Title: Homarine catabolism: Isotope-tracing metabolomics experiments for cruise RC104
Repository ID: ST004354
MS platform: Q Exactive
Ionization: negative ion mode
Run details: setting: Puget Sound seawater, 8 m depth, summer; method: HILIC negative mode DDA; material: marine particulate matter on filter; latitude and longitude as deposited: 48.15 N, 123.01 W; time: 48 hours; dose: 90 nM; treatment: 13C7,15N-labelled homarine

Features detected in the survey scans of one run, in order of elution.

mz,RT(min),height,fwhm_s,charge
134.9807,9.60,6.0e4,39,-
300.6840,9.60,4.0e4,11,-
212.1317,9.60,3.8e4,21,-
254.8816,9.60,3.5e4,33,-
347.7162,9.60,2.0e4,6,-
154.0349,9.60,1.4e4,14,-
133.9839,9.63,6.2e4,38,-
287.7050,9.63,5.2e4,9,-
123.9008,9.63,2.7e4,24,-
345.7185,9.63,2.5e4,9,-
289.7022,9.63,2.2e4,7,-
285.7072,9.65,5.9e4,9,-
137.0344,9.65,3.0e4,50,-
283.7094,9.65,3.0e4,9,-
138.0185,9.65,2.4e4,20,-
301.7689,9.65,1.8e4,8,-
115.0581,9.65,1.6e4,15,-
190.9740,9.67,3.9e4,30,-
61.9980,9.67,3.7e4,31,-
221.1539,9.67,2.2e4,15,-
194.9810,9.67,2.1e4,11,-
212.0256,9.67,2.0e4,39,-
129.0545,9.67,1.7e4,23,-
158.9552,9.67,1.6e4,13,-
61.0098,9.67,1.5e4,7,-
257.7332,9.69,1.1e5,15,-
248.7405,9.69,1.0e5,12,-
243.7546,9.69,9.3e4,10,-
239.7598,9.69,7.5e4,12,-
61.0360,9.69,5.3e4,15,-
254.7336,9.69,3.4e4,16,-
61.0166,9.69,3.2e4,7,-
142.0862,9.69,2.6e4,10,-
245.7519,9.69,2.4e4,14,-
101.0343,9.69,1.8e4,50,-
123.0187,9.69,1.6e4,15,-
190.0726,9.69,1.5e4,18,-
259.7311,9.72,9.5e4,14,-
255.7352,9.72,4.4e4,14,-
262.7278,9.72,3.2e4,16,-
66.0084,9.72,2.2e4,15,-
227.2011,9.72,1.4e4,8,-
206.1623,9.72,1.3e4,14,-
298.6865,9.74,6.7e4,13,-
258.7327,9.74,4.2e4,17,-
134.0712,9.74,2.9e4,32,-
192.9750,9.74,2.2e4,26,-
455.8678,9.74,1.9e4,8,-
212.1232,9.74,1.6e4,52,-
198.8076,9.74,1.5e4,25,-
261.7288,9.76,4.4e4,14,-
211.2790,9.76,4.1e4,22,-
354.8770,9.76,2.1e4,34,-
204.7933,9.76,1.8e4,6,-
159.0666,9.78,4.6e4,23,-
210.7831,9.78,2.9e4,15,-
154.0863,9.78,2.1e4,47,-
107.0367,9.78,1.8e4,15,-
84.0190,9.78,1.6e4,12,-
78.9305,9.78,1.4e4,5,-
96.9835,9.80,1.7e4,21,-
459.8643,9.80,1.6e4,9,-
202.7956,9.80,1.3e4,9,-
201.8013,9.82,6.4e4,32,-
180.8124,9.82,5.1e4,10,-
211.7857,9.82,4.3e4,21,-
228.8769,9.82,3.7e4,13,-
193.8148,9.82,3.4e4,17,-
226.8789,9.82,3.0e4,14,-
182.8096,9.82,2.9e4,17,-
212.7849,9.82,1.9e4,15,-
214.0809,9.84,1.2e5,11,-
213.7833,9.84,6.8e4,21,-
260.7301,9.84,4.9e4,18,-
156.8724,9.84,3.9e4,28,-
165.8934,9.84,1.7e4,29,-
245.8075,9.84,1.5e4,13,-
217.7783,9.84,1.4e4,15,-
158.8694,9.84,1.3e4,13,-
123.0551,9.86,5.3e4,9,-
133.0507,9.86,5.2e4,19,-
150.9493,9.86,4.9e4,26,-
216.7798,9.86,3.4e4,16,-
163.8954,9.86,2.2e4,24,-
187.8601,9.86,1.3e4,11,-
218.8953,9.88,6.2e4,77,-
215.7805,9.88,4.2e4,18,-
96.0554,9.88,3.1e4,20,-
253.0925,9.90,4.2e4,15,-
214.7824,9.90,3.2e4,20,-
153.9981,9.90,2.0e4,44,-
157.0051,9.90,1.4e4,12,-
187.0967,9.92,9.7e4,39,-
180.8116,9.92,5.0e4,23,-
162.8396,9.92,4.9e4,15,-
186.9238,9.92,2.5e4,26,-
196.8106,9.92,1.7e4,21,-
179.8411,9.92,1.4e4,19,-
330.8844,9.92,1.4e4,16,-
61.1149,9.95,1.1e5,9,-
199.8598,9.95,8.2e4,21,-
203.8549,9.95,3.9e4,19,-
252.7391,9.95,3.6e4,15,-
207.8981,9.95,3.2e4,18,-
116.8920,9.95,1.9e4,12,-
100.0390,9.95,1.7e4,28,-
96.9529,9.95,1.5e4,13,-
151.9501,9.95,1.4e4,17,-
206.7913,9.97,3.0e4,19,-
174.8262,9.97,1.5e4,5,-
333.0186,9.97,1.4e4,11,-
201.8577,9.99,8.7e4,22,-
216.7905,9.99,5.6e4,22,-
260.9799,9.99,4.1e4,16,-
93.0438,9.99,4.0e4,21,-
258.9820,9.99,3.4e4,15,-
61.0010,9.99,3.1e4,8,-
116.8922,9.99,2.5e4,7,-
61.0169,10.01,7.3e4,8,-
220.7860,10.01,7.3e4,23,-
164.8383,10.01,5.8e4,8,-
208.7889,10.01,4.3e4,19,-
211.2788,10.01,3.1e4,19,-
61.9980,10.01,3.1e4,17,-
141.0658,10.01,2.4e4,43,-
177.0772,10.01,2.2e4,32,-
146.0349,10.01,2.0e4,9,-
108.0554,10.01,1.9e4,16,-
132.8989,10.01,1.8e4,12,-
160.0506,10.01,1.7e4,23,-
161.0459,10.01,1.6e4,14,-
93.0164,10.01,1.5e4,7,-
161.0823,10.01,1.5e4,22,-
158.8695,10.01,1.5e4,9,-
214.0799,10.03,8.2e4,20,-
153.8675,10.03,4.6e4,54,-
154.8744,10.03,3.3e4,25,-
136.8609,10.03,3.2e4,38,-
180.8121,10.03,2.5e4,14,-
187.0617,10.03,1.6e4,16,-
169.8326,10.04,1.1e5,51,-
180.0657,10.04,9.9e4,25,-
131.0351,10.04,6.3e4,32,-
171.8310,10.04,5.3e4,37,-
175.8392,10.06,4.6e4,20,-
90.0084,10.06,3.3e4,9,-
171.8296,10.06,3.3e4,33,-
222.7836,10.06,3.1e4,13,-
74.9606,10.06,3.0e4,58,-
94.9125,10.06,2.7e4,29,-
212.0176,10.06,2.6e4,28,-
118.8893,10.06,2.3e4,16,-
152.0454,10.06,2.1e4,37,-
84.0190,10.06,2.1e4,11,-
113.0343,10.06,2.1e4,19,-
173.0824,10.06,2.0e4,37,-
76.9576,10.06,1.6e4,41,-
140.0453,10.06,1.3e4,13,-
178.8329,10.08,6.5e4,25,-
210.9412,10.08,1.4e4,7,-
218.7883,10.10,1.2e5,18,-
116.0241,10.10,2.3e4,6,-
164.8384,10.13,1.0e5,10,-
214.0811,10.13,9.3e4,22,-
136.8763,10.13,9.0e4,35,-
132.0654,10.13,6.2e4,26,-
172.8292,10.13,5.5e4,23,-
330.9186,10.13,2.7e4,18,-
95.9748,10.13,2.7e4,29,-
212.1318,10.13,2.4e4,34,-
114.8943,10.14,3.6e4,26,-
173.8281,10.14,2.5e4,34,-
129.0909,10.14,1.4e4,10,-
61.1150,10.16,9.5e4,11,-
61.0361,10.16,4.2e4,23,-
188.8470,10.16,2.0e4,10,-
138.8744,10.18,7.7e4,40,-
97.9718,10.18,7.2e4,9,-
156.0043,10.18,4.5e4,25,-
217.0292,10.18,3.9e4,19,-
180.8586,10.18,1.7e4,27,-
146.9693,10.18,1.6e4,24,-
208.9340,10.20,9.0e4,19,-
224.8114,10.20,4.7e4,34,1
108.9006,10.20,3.3e4,11,-
121.0282,10.20,2.8e4,22,-
164.9356,10.20,2.4e4,12,-
308.8596,10.20,2.2e4,14,-
213.9403,10.20,2.0e4,14,-
213.9482,10.20,1.7e4,14,-
101.0230,10.20,1.6e4,38,-
128.0339,10.20,1.6e4,8,-
283.6314,10.20,1.5e4,22,-
270.9631,10.20,1.5e4,8,-
61.0072,10.20,1.5e4,12,-
93.9594,10.22,7.4e4,34,1
214.9445,10.22,4.5e4,22,-
312.9081,10.22,4.3e4,22,-
140.8713,10.22,3.0e4,24,-
116.0025,10.22,2.9e4,9,-
209.9334,10.22,1.7e4,10,-
258.9208,10.22,1.7e4,30,-
145.0509,10.24,1.1e5,8,-
136.0504,10.24,9.2e4,7,-
148.0505,10.24,8.2e4,7,-
130.0399,10.24,8.1e4,7,-
122.0347,10.24,8.0e4,6,-
65.0132,10.24,7.8e4,6,-
121.0507,10.24,7.5e4,17,-
133.0507,10.24,7.4e4,7,-
134.0348,10.24,6.9e4,8,-
95.0238,10.24,6.2e4,6,-
131.0351,10.24,6.1e4,5,-
68.0129,10.24,5.9e4,8,-
110.0347,10.24,5.7e4,6,-
157.0509,10.24,5.2e4,10,-
66.0084,10.24,5.1e4,19,-
98.0234,10.24,5.0e4,21,-
107.0238,10.24,4.7e4,20,-
159.0666,10.24,4.5e4,9,-
93.0081,10.24,4.3e4,22,-
111.0187,10.24,4.0e4,5,-
65.9972,10.24,4.0e4,8,-
125.0344,10.24,3.9e4,5,-
108.0190,10.24,3.8e4,10,-
175.0617,10.24,3.5e4,4,-
121.0394,10.24,3.2e4,17,-
286.9116,10.24,3.0e4,17,-
104.0241,10.24,2.8e4,6,-
116.0241,10.24,2.8e4,17,-
198.0776,10.24,2.4e4,5,-
270.8983,10.24,2.1e4,7,-
84.0190,10.24,2.0e4,20,-
314.9051,10.24,2.0e4,23,-
108.0554,10.24,1.7e4,16,-
216.8556,10.24,1.7e4,13,-
166.9326,10.24,1.6e4,19,-
156.0556,10.24,1.4e4,9,-
129.0545,10.24,1.4e4,8,-
214.9365,10.26,1.2e5,18,1
212.9473,10.26,9.7e4,29,-
96.9759,10.26,3.3e4,18,-
123.0187,10.26,2.3e4,9,-
174.8279,10.26,1.7e4,14,-
76.9867,10.26,1.6e4,9,-
210.9310,10.28,3.3e4,25,-
259.1296,10.28,2.5e4,28,-
158.8456,10.30,1.1e5,5,-
61.0168,10.30,5.0e4,12,-
166.8339,10.30,4.9e4,31,-
161.8413,10.30,4.5e4,15,-
166.8321,10.30,4.2e4,11,-
226.8085,10.30,4.1e4,27,1
61.0029,10.30,2.3e4,38,-
232.9241,10.30,2.1e4,22,-
210.9413,10.30,2.0e4,12,-
313.9079,10.30,1.7e4,14,-
96.9839,10.30,1.4e4,49,-
244.0822,10.32,1.0e5,45,1
250.9215,10.32,4.3e4,29,-
116.0025,10.32,4.2e4,6,-
71.0125,10.32,3.3e4,22,-
222.8142,10.32,2.6e4,38,-
140.0453,10.32,1.7e4,10,-
175.0715,10.32,1.6e4,26,-
136.8620,10.34,1.0e5,58,-
96.9208,10.34,5.8e4,22,-
198.9536,10.34,4.1e4,37,-
96.9531,10.34,3.5e4,17,-
156.9899,10.34,2.2e4,19,-
185.9486,10.34,1.5e4,45,-
123.6962,10.34,1.5e4,7,-
159.8441,10.34,1.3e4,15,-
131.0351,10.36,7.0e4,20,-
61.9980,10.36,3.2e4,30,-
216.0983,10.36,3.0e4,56,-
137.0345,10.36,2.6e4,43,-
220.9735,10.36,2.1e4,7,-
177.0773,10.36,2.0e4,29,-
107.0367,10.36,1.6e4,16,-
138.0296,10.36,1.4e4,20,-
156.9967,10.39,5.8e4,45,-
248.9243,10.39,4.0e4,33,-
163.0269,10.39,2.9e4,12,-
190.8159,10.39,1.9e4,29,-
183.9507,10.39,1.5e4,36,-
118.0398,10.40,5.0e4,26,-
159.0667,10.40,4.0e4,14,-
157.0508,10.40,3.5e4,8,-
216.8557,10.40,2.2e4,10,-
168.8311,10.40,2.0e4,27,-
308.0849,10.40,1.7e4,11,-
133.0395,10.40,1.6e4,16,-
116.0025,10.42,4.8e4,6,-
234.1341,10.42,2.3e4,11,-
205.0824,10.42,1.6e4,12,-
96.9207,10.44,6.7e4,6,-
252.9412,10.44,2.8e4,20,-
96.7221,10.44,1.5e4,14,-
129.0544,10.44,1.4e4,24,-
159.0764,10.47,1.2e5,23,-
270.1111,10.47,4.0e4,23,-
196.0639,10.47,1.5e4,43,-
116.0026,10.49,7.0e4,7,-
61.0166,10.49,5.4e4,9,-
158.8456,10.49,4.0e4,24,-
306.0878,10.49,2.4e4,16,-
188.8470,10.49,2.0e4,14,-
61.0097,10.49,1.4e4,15,-
130.0497,10.51,2.8e4,19,-
115.0387,10.52,1.4e4,26,-
246.0568,10.55,5.3e4,62,-
164.0377,10.55,2.6e4,41,-
171.0765,10.55,1.7e4,19,-
96.7223,10.57,2.1e4,21,-
96.9863,10.57,1.8e4,12,-
168.0326,10.57,1.7e4,24,-
212.1320,10.57,1.5e4,7,-
150.8596,10.57,1.5e4,22,-
61.0167,10.59,5.2e4,5,-
61.1154,10.59,2.3e4,17,-
125.0344,10.59,2.1e4,29,-
116.9273,10.59,1.6e4,34,-
116.0026,10.61,8.0e4,7,-
96.9207,10.61,6.6e4,13,-
87.0074,10.61,6.3e4,62,-
250.0484,10.63,7.4e4,59,-
181.0708,10.63,3.1e4,28,-
132.9531,10.63,1.4e4,34,-
247.0400,10.63,1.3e4,10,-
138.8590,10.65,1.9e4,71,-
112.9843,10.70,7.0e4,50,-
145.0494,10.70,4.7e4,41,-
157.0506,10.70,2.5e4,8,-
293.1756,10.70,1.7e4,29,-
100.9697,10.71,4.2e4,27,-
61.0005,10.73,1.0e5,23,-
61.0168,10.73,3.9e4,10,-
292.0697,10.73,3.1e4,17,-
63.9994,10.73,2.0e4,25,-
100.0026,10.73,1.6e4,43,-
144.0556,10.73,1.5e4,15,-
123.6982,10.73,1.3e4,18,-
116.0026,10.75,9.4e4,16,-
96.9208,10.75,6.7e4,11,-
197.9724,10.75,6.5e4,24,-
130.0498,10.75,2.7e4,30,-
130.9950,10.75,1.9e4,58,-
117.9997,10.77,8.0e4,34,-
340.9627,10.77,5.3e4,34,-
219.0448,10.77,4.9e4,20,-
91.9654,10.77,4.9e4,21,-
157.0510,10.77,3.2e4,5,-
224.0069,10.77,3.1e4,21,-
303.9794,10.77,2.9e4,16,-
146.9659,10.77,1.7e4,10,-
246.9819,10.77,1.6e4,18,-
174.8277,10.77,1.4e4,16,-
66.0084,10.77,1.4e4,15,-
411.9828,10.77,1.3e4,10,-
144.9688,10.79,1.2e5,22,-
193.9783,10.79,1.1e5,21,-
105.0180,10.79,3.5e4,59,-
248.9790,10.79,3.5e4,19,-
301.9823,10.79,3.4e4,12,-
96.9530,10.79,2.8e4,16,-
171.0032,10.79,2.4e4,21,-
466.9826,10.79,1.9e4,7,-
329.4826,10.79,1.8e4,13,-
354.9855,10.79,1.5e4,18,-
61.0009,10.81,9.3e4,14,-
108.9185,10.81,7.6e4,21,-
184.0065,10.81,5.7e4,54,-
108.9006,10.81,5.0e4,63,-
131.0338,10.81,4.6e4,50,-
110.8977,10.81,3.6e4,61,-
464.9859,10.81,3.3e4,12,-
250.9761,10.81,2.3e4,26,-
222.0097,10.81,2.2e4,32,-
178.9487,10.81,2.1e4,13,-
460.9919,10.81,2.0e4,27,-
299.9853,10.81,1.5e4,13,-
125.9451,10.83,1.2e5,27,-
106.9214,10.83,6.7e4,29,-
149.0444,10.83,5.3e4,42,-
171.8309,10.83,3.1e4,13,-
149.0670,10.83,2.0e4,32,-
138.0661,10.83,1.4e4,13,-
116.0340,10.86,3.5e4,45,-
110.9156,10.86,2.8e4,16,-
116.9273,10.86,1.6e4,15,-
187.0605,10.86,1.6e4,39,-
178.8579,10.86,1.3e4,8,-
127.9423,10.88,4.0e4,25,-
462.9892,10.88,3.8e4,13,-
62.9841,10.88,3.7e4,52,-
119.0337,10.88,2.7e4,36,-
97.2155,10.88,2.4e4,43,-
142.0498,10.88,1.9e4,16,-
61.9783,10.88,1.6e4,12,-
